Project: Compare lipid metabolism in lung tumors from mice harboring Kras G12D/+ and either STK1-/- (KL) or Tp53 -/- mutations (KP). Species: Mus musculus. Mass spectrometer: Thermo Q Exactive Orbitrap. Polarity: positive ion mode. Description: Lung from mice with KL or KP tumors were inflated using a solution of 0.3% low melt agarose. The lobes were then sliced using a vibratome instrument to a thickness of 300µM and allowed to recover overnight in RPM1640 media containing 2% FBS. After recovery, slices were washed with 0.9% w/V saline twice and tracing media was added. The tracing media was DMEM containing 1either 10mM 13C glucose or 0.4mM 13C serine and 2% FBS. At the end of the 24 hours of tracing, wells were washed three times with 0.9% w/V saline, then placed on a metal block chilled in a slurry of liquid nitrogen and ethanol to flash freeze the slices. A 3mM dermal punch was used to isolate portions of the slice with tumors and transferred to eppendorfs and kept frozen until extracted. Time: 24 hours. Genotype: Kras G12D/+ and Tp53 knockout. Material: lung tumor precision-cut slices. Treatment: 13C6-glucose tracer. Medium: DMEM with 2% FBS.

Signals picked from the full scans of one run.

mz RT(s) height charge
817.569 657 1.1e6 -
607.508 657 9.2e5 -
938.565 657 8.3e5 1
773.533 658 5.6e6 1
796.578 658 4.7e6 1
820.579 658 3.2e6 1
814.542 658 8.7e5 -
945.607 658 4.2e6 1
779.553 658 2.5e6 -
705.553 658 1.8e6 1
834.527 658 1.5e6 -
936.547 659 2.2e6 1
789.568 659 1.1e6 -
637.518 659 1.1e6 1
894.615 659 9.6e5 -
693.516 659 9.2e5 -
692.330 659 3.0e6 1
732.536 659 2.0e6 -
914.568 659 1.7e6 1
654.545 659 1.6e6 1
795.589 659 1.4e6 -
794.585 659 1.2e6 -
709.356 659 9.9e5 1
616.314 659 7.9e5 -
1694.096 660 2.2e6 1
612.534 660 9.8e5 -
810.528 660 3.2e6 1
802.520 660 2.2e6 1
1592.064 660 2.1e6 1
886.579 660 2.1e6 1
583.508 660 1.4e6 1
793.583 660 1.3e6 -
792.579 660 1.2e6 -
690.506 660 1.2e6 -
590.522 660 1.1e6 -
911.564 660 9.8e5 -
797.596 660 8.5e5 -
943.590 660 8.2e5 -
613.518 661 5.9e6 1
729.525 661 1.8e6 -
849.586 661 9.9e5 -
652.539 661 8.2e5 -
731.532 661 4.8e6 -
616.529 661 3.0e6 1
755.532 661 2.8e6 1
893.584 661 1.9e6 -
928.591 661 1.4e6 -
1696.104 661 1.4e6 1
787.559 661 1.3e6 1
837.642 661 1.2e6 1
862.579 661 1.0e6 -
650.319 661 9.9e5 -
866.575 661 9.8e5 -
849.548 661 8.7e5 1
705.596 662 5.3e6 1
873.549 662 3.0e6 1
589.519 662 2.4e6 -
561.524 662 2.0e6 -
700.488 662 1.6e6 1
592.528 662 1.3e6 1
703.496 662 8.4e5 -
981.607 662 6.8e6 1
936.617 662 3.6e6 1
752.522 662 3.2e6 -
916.580 662 2.9e6 1
821.553 662 1.6e6 1
696.475 663 2.4e6 -
766.630 663 1.3e6 -
876.605 663 1.1e6 -
588.534 663 1.0e6 -
580.600 663 2.1e6 -
825.647 663 7.9e5 -
564.547 664 6.3e6 1
729.538 664 5.5e6 1
562.540 664 4.2e6 -
568.560 664 3.9e6 1
576.587 664 3.7e6 1
570.567 664 3.3e6 1
572.573 664 2.8e6 -
1081.699 664 2.2e6 1
613.271 664 2.1e6 1
743.553 664 2.0e6 1
573.577 664 1.8e6 -
1237.814 664 1.4e6 1
741.576 664 9.3e5 -
764.624 664 8.9e5 1
739.571 664 8.6e5 -
1199.796 664 8.5e5 -
566.553 665 6.0e6 1
574.580 665 3.9e6 1
612.592 665 3.7e6 -
928.612 665 3.6e6 1
578.593 665 3.6e6 1
563.543 665 2.9e6 -
560.533 665 2.5e6 -
786.528 665 2.2e6 1
947.524 665 2.1e6 2
561.537 665 2.1e6 -
899.602 665 2.0e6 1
983.620 665 2.0e6 -
756.597 665 1.7e6 1
1065.704 665 1.6e6 1
558.526 665 1.6e6 -
745.499 665 1.5e6 1
751.558 665 1.3e6 1
726.526 665 1.3e6 1
754.590 665 1.3e6 1
768.637 665 1.3e6 1
582.607 665 1.3e6 -
867.596 665 1.3e6 1
982.568 665 1.2e6 1
559.530 665 1.2e6 -
863.605 665 1.1e6 -
760.610 665 1.1e6 1
562.527 665 1.0e6 -
697.478 665 9.6e5 -
751.519 665 9.0e5 -
850.592 665 9.0e5 1
751.610 665 8.4e5 -
840.558 665 5.2e6 1
857.585 665 5.1e6 1
793.548 665 2.5e6 -
649.401 665 1.7e6 1
776.522 665 1.0e6 -
971.623 665 1.0e6 -
739.526 665 9.9e5 -
846.578 665 9.1e5 -
776.579 666 6.7e6 1
797.733 666 2.4e6 1
711.592 666 2.2e6 1
779.589 666 1.4e6 -
673.229 666 9.3e5 -
968.529 666 8.6e5 2
635.539 666 8.4e5 -
805.536 666 8.2e5 -
657.235 666 8.7e6 1
1033.734 666 4.5e6 1
723.540 666 2.4e6 1
709.585 666 1.8e6 -
753.525 666 1.6e6 -
707.578 666 1.4e6 1
715.605 666 1.4e6 -
732.553 666 1.3e6 -
613.596 666 1.3e6 -
719.531 666 1.2e6 -
799.548 666 9.6e5 -
1032.727 666 8.7e5 -
602.513 666 7.9e5 -
960.532 667 3.5e6 2
816.574 667 2.0e6 1
1263.830 667 1.9e6 1
709.609 667 1.7e6 -
736.512 667 9.7e5 -
794.722 667 1.4e6 -
512.277 667 1.3e6 -
871.569 668 7.6e6 1
611.539 668 7.0e6 1
959.620 668 4.6e6 1
769.548 668 3.9e6 1
1024.678 668 3.0e6 1
1042.738 668 1.1e6 -
1035.741 668 9.6e5 -
1229.773 668 1.8e6 1
798.527 668 1.7e6 -
659.512 668 1.0e6 -
530.287 668 9.2e5 -
802.538 668 8.5e5 -
768.545 668 8.1e5 -
774.585 669 4.2e6 1
777.535 669 1.4e6 -
1045.528 669 9.8e5 1
584.542 669 2.1e6 1
1040.573 669 1.0e6 1
592.569 670 6.4e6 1
588.555 670 4.8e6 -
679.448 670 4.5e6 1
771.515 670 3.0e6 1
587.552 670 2.5e6 -
784.619 670 2.5e6 1
771.577 670 2.2e6 -
780.606 670 1.7e6 1
1504.077 670 1.6e6 1
767.592 670 1.6e6 -
765.586 670 1.6e6 -
1498.058 670 1.6e6 1
778.599 670 1.5e6 -
769.598 670 1.0e6 -
774.527 670 9.4e5 -
590.562 670 6.4e6 1
769.569 670 5.6e6 1
594.576 670 5.1e6 1
752.542 670 3.5e6 -
586.549 670 3.0e6 -
782.612 670 2.2e6 1
596.582 670 2.1e6 1
723.585 670 1.8e6 1
1453.048 670 1.1e6 -
912.626 670 1.0e6 -
763.579 670 1.0e6 -
731.613 670 9.9e5 -
764.582 670 8.5e5 -
677.559 671 4.1e6 1
589.559 671 3.2e6 -
1002.627 671 3.1e6 1
708.552 671 3.1e6 1
936.627 671 2.8e6 -
973.507 671 1.8e6 1
897.622 671 1.8e6 1
727.599 671 1.7e6 1
1454.051 671 1.7e6 1
726.504 671 1.5e6 1
1169.785 671 1.3e6 1
1459.068 671 1.3e6 1
819.597 671 9.9e5 -
968.552 671 2.2e6 1
615.534 671 1.1e6 -
788.632 671 8.8e5 -
914.574 672 5.0e6 1
941.612 672 1.8e6 1
763.560 672 9.8e5 -
975.800 672 1.2e6 -
1636.089 672 1.1e6 1
821.604 672 9.0e5 -
847.569 672 8.2e5 -
917.612 673 5.2e6 1
777.574 673 2.8e6 1
833.566 673 2.0e6 1
765.537 673 1.9e6 -
893.612 673 1.9e6 1
774.564 673 1.3e6 -
587.539 673 1.2e6 -
965.634 673 9.8e5 -
795.726 673 8.8e5 -
933.546 673 8.2e5 -
830.554 673 4.0e6 -
989.634 673 2.3e6 1
915.627 673 2.0e6 -
997.795 673 1.9e6 1
937.625 673 1.3e6 1
958.591 673 9.8e5 -
920.595 673 9.4e5 -
746.533 673 8.1e5 -
1750.121 674 2.4e6 1
1662.106 674 1.4e6 1
644.591 674 1.0e6 1
1638.102 674 1.0e6 1
1770.160 674 9.8e5 -
1019.643 674 9.7e5 -
932.846 674 9.4e5 1
869.585 674 9.3e5 -
817.591 674 8.7e5 -
893.584 674 7.3e6 1
1774.122 674 5.6e6 1
974.797 674 2.8e6 -
642.584 674 2.0e6 1
640.578 674 1.9e6 -
583.324 674 1.7e6 -
1207.801 674 1.5e6 1
638.571 674 1.5e6 -
1791.148 674 1.4e6 1
856.568 674 1.1e6 -
740.562 674 1.1e6 -
882.571 674 1.1e6 -
745.580 674 1.0e6 -
1767.149 674 8.5e5 1
903.785 674 8.0e5 -
1171.795 674 7.9e5 -
732.535 675 4.7e6 -
896.595 675 4.6e6 1
912.617 675 2.7e6 -
639.575 675 2.0e6 -
870.616 675 1.9e6 -
641.581 675 1.7e6 -
743.572 675 1.7e6 -
637.568 675 1.5e6 -
635.561 675 1.3e6 -
739.558 675 1.2e6 -
852.554 675 1.2e6 1
872.761 675 1.1e6 -
636.564 675 1.1e6 -
921.648 675 9.4e5 1
913.620 676 6.8e6 1
909.546 676 3.7e6 1
916.630 676 1.7e6 1
872.594 676 1.4e6 -
741.566 676 1.3e6 -
889.619 676 1.2e6 -
603.293 676 9.2e5 -
903.618 676 8.2e5 -
620.566 676 6.3e6 1
608.551 676 4.9e6 1
809.605 676 3.5e6 1
827.663 676 1.3e6 1
738.556 676 9.8e5 -
513.537 676 9.4e5 -
905.791 676 8.4e5 -
686.512 676 8.4e5 -
675.590 677 5.0e6 1
1183.801 677 3.3e6 1
871.758 677 3.1e6 -
873.764 677 3.0e6 -
950.817 677 2.3e6 1
805.575 677 2.2e6 -
928.832 677 2.1e6 1
907.796 677 9.4e5 -
794.553 677 4.2e6 1
734.569 677 2.6e6 1
788.571 677 1.7e6 -
692.594 677 1.1e6 -
832.569 678 3.1e6 -
789.574 678 2.4e6 1
1723.101 678 1.9e6 1
887.006 678 1.4e6 -
823.548 678 1.1e6 -
618.585 678 1.0e6 -
785.561 678 2.5e6 1
784.557 678 2.2e6 -
828.554 678 2.2e6 1
512.197 678 1.8e6 -
766.539 678 1.3e6 -
923.622 678 1.3e6 -
1649.083 678 1.2e6 -
1261.814 678 1.2e6 1
727.575 678 8.6e5 -
700.549 679 3.4e6 -
851.602 679 2.9e6 1
831.560 679 2.3e6 -
652.336 679 2.3e6 1
840.575 679 2.3e6 1
873.621 679 2.1e6 1
1699.099 679 1.8e6 1
874.767 679 1.7e6 -
649.401 679 1.6e6 1
835.580 679 1.4e6 -
1675.099 679 1.3e6 1
802.595 679 1.1e6 1
933.849 679 8.0e5 -
862.625 679 5.7e6 1
870.754 679 4.9e6 -
699.546 679 3.2e6 -
705.566 679 3.2e6 1
704.562 679 2.5e6 -
856.595 679 1.9e6 1
846.595 679 1.3e6 1
663.515 679 1.2e6 -
709.579 679 1.0e6 -
844.614 679 9.9e5 -
1622.112 679 9.5e5 1
711.585 679 8.3e5 -
816.575 680 3.5e6 1
813.976 680 1.4e6 1
1026.693 680 8.6e5 1
858.525 680 8.3e5 1
874.666 680 8.1e5 -
798.595 680 7.8e6 1
761.561 680 7.1e6 1
775.548 680 5.5e6 -
822.595 680 2.3e6 -
799.547 680 1.8e6 1
802.558 680 1.5e6 -
1626.946 680 9.0e5 -
531.408 681 7.8e6 1
765.574 681 6.7e6 1
760.557 681 6.4e6 -
764.571 681 5.5e6 -
716.522 681 5.1e6 1
913.580 681 3.8e6 -
819.584 681 3.6e6 1
662.512 681 3.4e6 -
769.587 681 3.1e6 1
795.583 681 2.6e6 1
782.574 681 1.7e6 -
719.533 681 1.4e6 -
970.719 681 9.3e5 -
653.550 681 8.2e6 1
930.607 681 6.2e6 -
656.560 681 4.4e6 1
747.594 681 4.2e6 -
933.616 681 3.7e6 -
916.590 681 2.2e6 1
1624.077 681 1.7e6 1
563.540 681 1.2e6 -
1600.077 681 1.1e6 1
778.557 681 1.1e6 -
1466.088 682 1.0e6 -
1487.080 682 9.0e5 1
803.562 682 8.2e5 -
903.811 682 8.2e5 -
814.579 682 1.2e6 -
1460.068 682 9.5e5 1
1648.078 682 8.6e5 -
753.574 683 6.3e6 -
816.556 683 3.8e6 -
1463.079 683 1.6e6 -
748.598 683 1.2e6 -
670.548 683 9.8e5 -
796.548 683 2.0e6 1
834.526 683 1.9e6 1
715.501 683 1.5e6 -
860.806 683 1.1e6 -
